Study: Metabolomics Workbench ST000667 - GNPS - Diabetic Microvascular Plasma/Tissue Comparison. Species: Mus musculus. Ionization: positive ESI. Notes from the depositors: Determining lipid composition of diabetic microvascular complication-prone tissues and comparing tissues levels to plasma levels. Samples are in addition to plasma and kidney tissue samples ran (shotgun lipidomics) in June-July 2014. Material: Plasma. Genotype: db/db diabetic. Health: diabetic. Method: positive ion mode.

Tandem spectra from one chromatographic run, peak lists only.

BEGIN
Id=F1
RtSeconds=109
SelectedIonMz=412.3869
      mass Height [%]
   59.0622         56
  217.0205         21
  218.0163         27
  292.9979          9
  311.0128          6
  352.0424          7
  352.2190          6
  359.2997          6
  377.3165          8
  395.2607         24
  395.2929         10
  395.3131         10
  395.3533         13
  412.3918        100
END

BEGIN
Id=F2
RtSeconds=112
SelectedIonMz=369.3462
      mass Height [%]
   59.0627        100
  287.1910          4
  309.0059          4
  309.2332          6
  309.2533          7
  311.2802          4
  324.3250          4
  334.2289          4
  334.3134         10
  351.2574          5
  351.3169          8
  352.2899          7
  352.3196          6
  369.3454         87
END

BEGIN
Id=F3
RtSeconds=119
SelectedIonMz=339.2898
      mass Height [%]
   59.0630         21
   98.9753         37
  113.0592         18
  158.9959         70
  159.0320         13
  180.9857         14
  195.0432         17
  219.0151         65
  219.0531         28
  255.1573         29
  274.9698         14
  279.0933         17
  321.2769         40
  339.2886        100
END

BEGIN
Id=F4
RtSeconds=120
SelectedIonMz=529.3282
      mass Height [%]
  104.1083         10
  162.9454          2
  316.9468          3
  327.2863          4
  335.1209          5
  433.1966          2
  489.2283          3
  490.7845          3
  492.2660          3
  492.2831          2
  492.3416         13
  499.7909          7
  527.6375          3
  529.3274        100
END

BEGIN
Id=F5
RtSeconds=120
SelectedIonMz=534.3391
      mass Height [%]
  104.1085          4
  119.0851         10
  146.9821          2
  239.1461          1
  243.0984          1
  263.1230          2
  329.3006          2
  397.1860          4
  473.2548          2
  474.2624          9
  474.2910          4
  475.2696         34
  517.2570         24
  534.3408        100
END

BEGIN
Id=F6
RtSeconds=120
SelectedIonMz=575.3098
      mass Height [%]
   59.0629         14
  195.0338          7
  310.2177          2
  515.3503          1
  515.3792          1
  533.3503          2
  558.3806          2
  575.3093        100
END

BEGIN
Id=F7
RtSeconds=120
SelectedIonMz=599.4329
      mass Height [%]
  104.1066         23
  319.1935        100
  337.2065         22
  435.2424         11
  436.2464         15
  459.2483         13
  459.2746         11
  477.1903          9
  492.3321         26
  529.3242         88
  533.3618          9
  539.2611          9
  539.3608          9
  599.4256         62
END

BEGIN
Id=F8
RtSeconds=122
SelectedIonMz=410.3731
      mass Height [%]
   59.0627         56
  149.0234         16
  167.0325          1
  308.1644          1
  309.1444          1
  352.3206          2
  369.2094          2
  374.3022          2
  375.2495          3
  393.2279          4
  393.2560          3
  393.3271          1
  410.3736        100
END

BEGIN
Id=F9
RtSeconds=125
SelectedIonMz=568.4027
      mass Height [%]
  104.1078          4
  184.0730         15
  374.3021         67
  492.3405          5
  508.7230          3
  510.3536        100
  568.4069         15
END

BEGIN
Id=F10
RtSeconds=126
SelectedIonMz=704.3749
      mass Height [%]
  184.0716         13
  335.2954          3
  374.3027          3
  426.2798          4
  492.3365          6
  492.3566          2
  510.3532        100
  514.8849          3
  600.1855          3
  644.2382          3
  644.3098          5
  704.3746         17
END

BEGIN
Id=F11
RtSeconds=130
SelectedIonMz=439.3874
      mass Height [%]
   59.0641         25
  133.0849          7
  214.9549          6
  239.1489         20
  240.1517         13
  250.1733          4
  256.9655          4
  318.9631          4
  319.1930         26
  337.1996          5
  376.3213         17
  379.2292         14
  422.3525         15
  439.3867        100
END

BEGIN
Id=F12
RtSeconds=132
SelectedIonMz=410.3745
      mass Height [%]
   57.0746          2
   59.0634         65
   71.0869          2
   73.0689          2
  113.1359          3
  149.0228         39
  167.0323          2
  261.1474          2
  279.1568          6
  375.2444          5
  393.2180         12
  393.2424          6
  393.3510          8
  410.3717        100
END

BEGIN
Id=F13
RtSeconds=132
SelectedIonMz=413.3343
      mass Height [%]
   59.0631         48
  146.8723          9
  217.0139          9
  232.9813         55
  250.9931         33
  293.0037        100
  293.1867         14
  295.1890         41
  311.0140         14
  313.2119         10
  353.0185          9
  353.0539         10
  353.2327          9
  413.3291         42
END

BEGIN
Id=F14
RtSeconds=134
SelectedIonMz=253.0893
      mass Height [%]
   59.0629         45
   88.9377          2
  114.9518          4
  116.9682         78
  134.9781          6
  152.9900          3
  195.0362        100
  253.0893         11
END

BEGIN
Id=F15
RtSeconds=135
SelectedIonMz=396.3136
      mass Height [%]
  121.1016          3
  149.0229         14
  269.2224          8
  287.2404          8
  295.1937        100
  313.2055         39
  331.2123          4
  355.2126         14
  361.2808          3
  373.2200          4
  379.2085          6
  379.2831         12
  379.3106          4
  396.3085          7
END

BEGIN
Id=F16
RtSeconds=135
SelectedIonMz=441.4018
      mass Height [%]
   59.0627         69
  163.1471         12
  279.2146         13
  280.2177         32
  321.2074          9
  339.2115         26
  345.2014         18
  360.3349          6
  379.2152          9
  381.2352          3
  381.2641         22
  399.1794         41
  400.3152         13
  441.4019        100
END

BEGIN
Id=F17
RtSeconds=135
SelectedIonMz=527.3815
      mass Height [%]
   59.0619          4
  124.9984          3
  184.0731         23
  185.0744         16
  186.0768         21
  187.0794          6
  327.2010          3
  328.2064          4
  407.1748          3
  467.1918          3
  509.3654          8
  510.2002          2
  512.3382          2
  527.3761        100
END

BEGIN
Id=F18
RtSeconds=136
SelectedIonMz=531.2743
      mass Height [%]
  119.0862         28
  263.1214          6
  274.2778         29
  275.2797          7
  337.2758          9
  341.3075         32
  342.3094         70
  347.3113         20
  348.3192          7
  411.2047          8
  471.2987         29
  472.3043         73
  472.3317          9
  531.2700        100
END

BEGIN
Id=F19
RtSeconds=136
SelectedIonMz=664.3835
      mass Height [%]
  184.0722          9
  334.1676         24
  390.2016          4
  408.2064         15
  487.2818          2
  517.2234          4
  524.3669         15
  535.2464          4
  535.3486          4
  604.1640          2
  604.3003          2
  647.3322          4
  647.3560         11
  664.3758        100
END

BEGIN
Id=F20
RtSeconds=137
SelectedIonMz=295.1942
      mass Height [%]
   56.9675          2
   56.9770          1
   71.9540          1
  116.9687          7
  134.9761          1
  152.9893          1
  195.0353          9
  197.0798          1
  237.0816         12
  295.1932        100
END

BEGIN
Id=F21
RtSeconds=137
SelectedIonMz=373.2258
      mass Height [%]
   81.0728          9
   95.0872         13
  109.1015          9
  124.1200          8
  164.1540         10
  245.2255         14
  246.2287         45
  263.2333         22
  264.2392         93
  295.1956         58
  313.2099         23
  338.2778        100
  355.2069          8
  356.2906         56
END

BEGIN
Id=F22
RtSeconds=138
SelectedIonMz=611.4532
      mass Height [%]
  294.2586          3
  295.1946         98
  313.2042         43
  331.2154          5
  355.2148         10
  373.2285          3
  491.2384          2
  551.4301        100
  569.4429         13
  611.4493         14
END

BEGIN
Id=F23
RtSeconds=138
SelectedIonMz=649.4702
      mass Height [%]
  319.1941         51
  337.2068         14
  375.2209          2
  393.0405          3
  393.1586          1
  393.2308         18
  589.4000          2
  647.3130          4
  649.4683        100
END

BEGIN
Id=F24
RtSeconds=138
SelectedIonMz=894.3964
      mass Height [%]
  498.1650          1
  521.1429          7
  527.1905          1
  579.1589          2
  594.1665         11
  638.1593         47
  656.1684         43
  658.1699          1
  894.3970        100
END

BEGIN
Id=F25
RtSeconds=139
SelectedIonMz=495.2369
      mass Height [%]
  136.9282          3
  217.0150         41
  238.9993        100
  301.0634          7
  301.0708         15
  301.2170         31
  393.1674         63
  395.2024         12
  411.1718         16
  495.2440         34
END

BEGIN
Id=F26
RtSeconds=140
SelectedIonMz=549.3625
      mass Height [%]
  146.9817          3
  195.0372          8
  232.9811         11
  250.9916          6
  269.0042          2
  293.0034          4
  471.3018          2
  489.2216         33
  489.2841         15
  490.2878         35
  496.3595          4
  507.2282          3
  532.2673          8
  549.3623        100
END

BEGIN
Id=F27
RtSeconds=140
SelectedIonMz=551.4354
      mass Height [%]
  104.1066          5
  184.0710         13
  185.0736          6
  295.1945        100
  313.2032         42
  331.2140          6
  491.1971          3
  491.2223          6
  506.3649         29
  507.3343          5
  507.3612         10
  521.2665         25
  522.2704          6
  551.4313         52
END

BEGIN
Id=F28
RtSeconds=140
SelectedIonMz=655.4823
      mass Height [%]
   59.0620          4
  279.2106          4
  279.2217         20
  297.2296         26
  301.2108        100
  377.2651         43
  377.2824         17
  461.3696         12
  535.4718         19
  553.4609         30
  571.4711          3
  579.5070          6
  613.5317         16
END

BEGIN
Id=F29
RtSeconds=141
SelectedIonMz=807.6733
      mass Height [%]
  104.1055         27
  295.1962         35
  313.1972         17
  448.2690         17
  487.2802         30
  490.2273         22
  524.3587         31
  546.3569        100
  551.4359         67
  613.4548         23
  747.3784         17
  747.4107         22
  747.4329         29
  807.6678         23
END

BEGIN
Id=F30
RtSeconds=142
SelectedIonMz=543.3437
      mass Height [%]
  104.1073         10
  162.9472          2
  184.0736          3
  240.0987          2
  316.9515          2
  341.3061          5
  447.2191          2
  447.2901          2
  459.2142          4
  477.2232          3
  506.2898          4
  506.3572         17
  513.8074          6
  543.3442        100
END
